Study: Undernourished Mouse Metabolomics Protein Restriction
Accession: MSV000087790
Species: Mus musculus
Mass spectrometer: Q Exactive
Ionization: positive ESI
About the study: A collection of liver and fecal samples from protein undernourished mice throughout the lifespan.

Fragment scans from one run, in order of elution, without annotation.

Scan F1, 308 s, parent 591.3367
119.0879   2 | 136.0801   14 | 164.0756   20 | 180.1077   4 | 211.1297   6 | 224.1372   2 | 225.1455   6 | 228.2576   2 | 283.1528   3 | 299.1844   5 | 343.1753   100 | 466.2480   6 | 539.3425   3 | 591.3347   38

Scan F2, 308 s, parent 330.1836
67.0563   22 | 69.0720   22 | 81.0723   39 | 93.0727   44 | 95.0884   50 | 107.0889   100 | 109.1048   38 | 121.1048   61 | 126.0257   32 | 149.1371   70 | 177.1697   21 | 205.1648   90 | 208.0698   24 | 330.1824   27

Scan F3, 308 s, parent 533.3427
95.0885   9 | 105.0731   10 | 119.0892   9 | 126.0258   100 | 145.1056   10 | 147.1213   11 | 159.1216   17 | 161.1374   9 | 319.2512   8 | 337.2624   17 | 355.2743   8 | 462.2807   43 | 480.2919   75 | 498.3027   10

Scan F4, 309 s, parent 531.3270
95.0884   12 | 105.0732   8 | 107.0523   15 | 107.0888   11 | 108.0143   7 | 126.0258   100 | 145.1057   7 | 147.1212   8 | 185.1382   8 | 335.2469   16 | 353.2583   13 | 460.2653   17 | 478.2756   61 | 496.2867   33

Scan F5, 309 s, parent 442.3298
70.0672   17 | 81.0724   15 | 93.0729   18 | 95.0884   17 | 105.0733   16 | 107.0887   18 | 157.1058   21 | 159.1217   19 | 272.1368   16 | 273.1411   29 | 335.2479   21 | 353.2578   78 | 371.2693   100 | 389.2811   43

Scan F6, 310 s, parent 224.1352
58.0671   15 | 60.0829   10 | 79.0566   20 | 91.0569   17 | 93.0727   64 | 95.0521   5 | 103.0574   4 | 113.9672   5 | 119.0527   7 | 121.0687   21 | 159.9740   4 | 165.0597   34 | 200.9784   4 | 224.1348   100

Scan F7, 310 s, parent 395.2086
96.0835   5 | 120.0844   18 | 124.0797   23 | 198.0972   18 | 211.1064   5 | 212.1132   39 | 226.1291   42 | 236.1150   5 | 254.1251   10 | 255.0972   5 | 270.1205   6 | 271.1284   100 | 272.1361   64 | 395.2083   81

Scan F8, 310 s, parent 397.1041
55.0562   8 | 83.0882   14 | 97.0314   20 | 113.0267   19 | 125.0273   32 | 147.0482   17 | 153.0229   51 | 165.0234   42 | 212.1127   9 | 272.1360   100 | 273.0845   21 | 277.0425   63 | 285.0847   9 | 397.1029   57

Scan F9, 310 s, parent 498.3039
81.0723   17 | 93.0727   13 | 95.0884   13 | 105.0730   16 | 107.0886   16 | 119.0892   19 | 126.0258   100 | 147.1212   14 | 159.1215   19 | 199.1538   15 | 319.2519   21 | 337.2624   41 | 462.2781   73 | 480.2901   25

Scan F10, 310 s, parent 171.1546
55.0562   29 | 69.0722   4 | 72.0466   100 | 83.0880   30 | 89.0736   87 | 89.9426   9 | 93.0731   4 | 107.0885   8 | 111.0838   13 | 125.0998   7 | 130.9703   6 | 148.9815   13 | 153.0965   4 | 171.1544   92

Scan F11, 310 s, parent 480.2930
81.0723   14 | 93.0729   13 | 105.0731   20 | 107.0887   15 | 126.0258   100 | 131.0897   17 | 133.1054   13 | 145.1057   16 | 147.1210   15 | 159.1219   13 | 161.1372   16 | 337.2632   38 | 462.2827   47 | 480.2906   14

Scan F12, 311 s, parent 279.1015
92.0523   5 | 97.0676   3 | 108.0476   6 | 124.0906   8 | 146.8365   2 | 149.0279   46 | 156.0165   3 | 173.0566   6 | 201.0526   28 | 204.0500   10 | 219.0638   38 | 236.2964   2 | 238.9759   2 | 279.1014   100

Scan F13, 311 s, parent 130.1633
57.0718   9 | 74.0260   12 | 74.0987   10 | 78.0011   5 | 84.0469   2 | 84.0833   3 | 85.0676   2 | 86.0991   3 | 87.0068   15 | 88.1148   53 | 89.9427   2 | 96.1076   2 | 113.9675   3 | 130.1631   100

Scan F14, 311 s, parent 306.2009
55.0563   5 | 59.0512   11 | 67.0564   13 | 69.0720   22 | 79.0566   9 | 81.0722   8 | 95.0522   8 | 97.0678   30 | 98.0393   9 | 101.0628   18 | 111.0838   15 | 113.0631   100 | 180.1076   23 | 181.1115   29

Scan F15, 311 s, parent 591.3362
130.0538   2 | 136.0798   19 | 137.0639   4 | 164.0756   20 | 166.0914   3 | 180.1070   5 | 211.1293   8 | 225.1454   6 | 269.1374   3 | 283.1519   3 | 343.1753   100 | 466.2441   4 | 467.2571   5 | 591.3349   38

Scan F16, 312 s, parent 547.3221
81.0724   11 | 93.0727   13 | 95.0883   15 | 107.0525   22 | 107.0887   10 | 108.0147   7 | 109.1045   10 | 126.0258   51 | 131.0895   7 | 133.1051   8 | 145.1054   9 | 159.1220   8 | 387.2643   61 | 512.2831   100

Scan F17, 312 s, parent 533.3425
95.0884   9 | 105.0731   9 | 107.0889   8 | 126.0258   100 | 133.1052   8 | 147.1212   9 | 159.1217   15 | 161.1374   10 | 319.2509   8 | 337.2625   17 | 355.2732   8 | 462.2810   41 | 480.2919   73 | 498.3032   11

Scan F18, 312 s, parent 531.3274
67.0564   10 | 95.0883   9 | 119.0891   11 | 123.0839   9 | 126.0258   100 | 147.1220   10 | 171.1224   10 | 173.1367   9 | 335.2477   18 | 353.2589   17 | 460.2637   19 | 478.2759   79 | 496.2855   44 | 514.2944   17

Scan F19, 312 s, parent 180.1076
66.0068   1 | 91.0573   1 | 106.0683   1 | 107.0760   3 | 108.0841   1 | 120.0845   33 | 121.0924   24 | 134.1000   2 | 138.0946   1 | 144.1088   1 | 162.0964   9 | 180.1074   100

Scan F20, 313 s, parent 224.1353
58.0671   14 | 60.0828   8 | 79.0566   19 | 91.0570   16 | 93.0727   69 | 95.0520   4 | 103.0572   3 | 105.0480   3 | 113.9670   5 | 119.0528   6 | 121.0685   23 | 159.9740   3 | 165.0597   41 | 224.1349   100

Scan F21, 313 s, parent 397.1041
55.0562   9 | 83.0880   11 | 97.0313   9 | 113.0267   12 | 125.0272   17 | 126.0952   8 | 147.0486   11 | 153.0229   25 | 165.0232   24 | 212.1135   9 | 272.1360   100 | 273.0848   12 | 277.0424   40 | 397.1024   31

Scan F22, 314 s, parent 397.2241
55.0562   10 | 83.0882   10 | 97.0315   9 | 113.0268   18 | 125.0271   19 | 126.0954   7 | 147.0484   12 | 153.0228   27 | 165.0232   24 | 212.1135   9 | 272.1362   100 | 273.0840   11 | 277.0421   41 | 397.2236   14

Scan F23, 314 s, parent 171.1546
55.0562   20 | 69.0721   3 | 72.0466   99 | 83.0880   33 | 89.0737   100 | 89.9425   5 | 93.0726   6 | 107.0885   4 | 111.0838   9 | 113.0635   4 | 125.1000   5 | 130.9707   4 | 148.9818   13 | 171.1543   94

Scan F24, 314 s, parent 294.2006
55.0562   38 | 79.0567   11 | 81.0723   12 | 83.0882   27 | 93.0727   12 | 97.1042   77 | 107.0886   23 | 125.0999   87 | 135.0847   17 | 189.1178   13 | 203.1334   68 | 227.1347   23 | 245.1462   12 | 259.1618   100

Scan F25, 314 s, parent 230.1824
55.0561   9 | 57.0719   7 | 67.0564   9 | 69.0720   20 | 81.0724   11 | 83.0880   22 | 93.0726   7 | 95.0885   6 | 100.0789   5 | 107.0889   11 | 121.1042   6 | 149.1366   15 | 166.1641   20 | 212.1710   100

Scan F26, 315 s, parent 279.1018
57.0719   2 | 67.0565   2 | 91.0569   3 | 92.0523   8 | 105.0733   5 | 108.0476   6 | 124.0905   7 | 149.0279   48 | 156.0160   4 | 173.0567   7 | 201.0523   30 | 204.0502   9 | 219.0636   37 | 279.1015   100

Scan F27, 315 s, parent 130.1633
55.9511   1 | 57.0719   9 | 71.9314   2 | 74.0259   12 | 74.0987   11 | 75.0334   1 | 75.8964   2 | 78.0013   3 | 84.0471   3 | 84.0834   5 | 87.0067   14 | 88.1148   49 | 130.1631   100

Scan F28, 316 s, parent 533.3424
81.0724   9 | 95.0884   10 | 105.0731   10 | 107.0889   8 | 126.0259   100 | 145.1055   9 | 147.1211   9 | 159.1219   15 | 161.1374   9 | 319.2511   10 | 337.2620   15 | 462.2809   42 | 480.2922   68 | 498.3024   9

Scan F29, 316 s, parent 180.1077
106.0686   1 | 107.0761   3 | 108.0842   1 | 120.0846   27 | 121.0924   20 | 134.1008   1 | 138.0948   1 | 162.0963   8 | 180.1075   100

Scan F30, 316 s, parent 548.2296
69.0357   9 | 79.0568   3 | 88.0420   5 | 95.0520   2 | 105.0368   100 | 107.0525   48 | 127.0431   8 | 231.0735   4 | 249.0828   4 | 267.0943   27
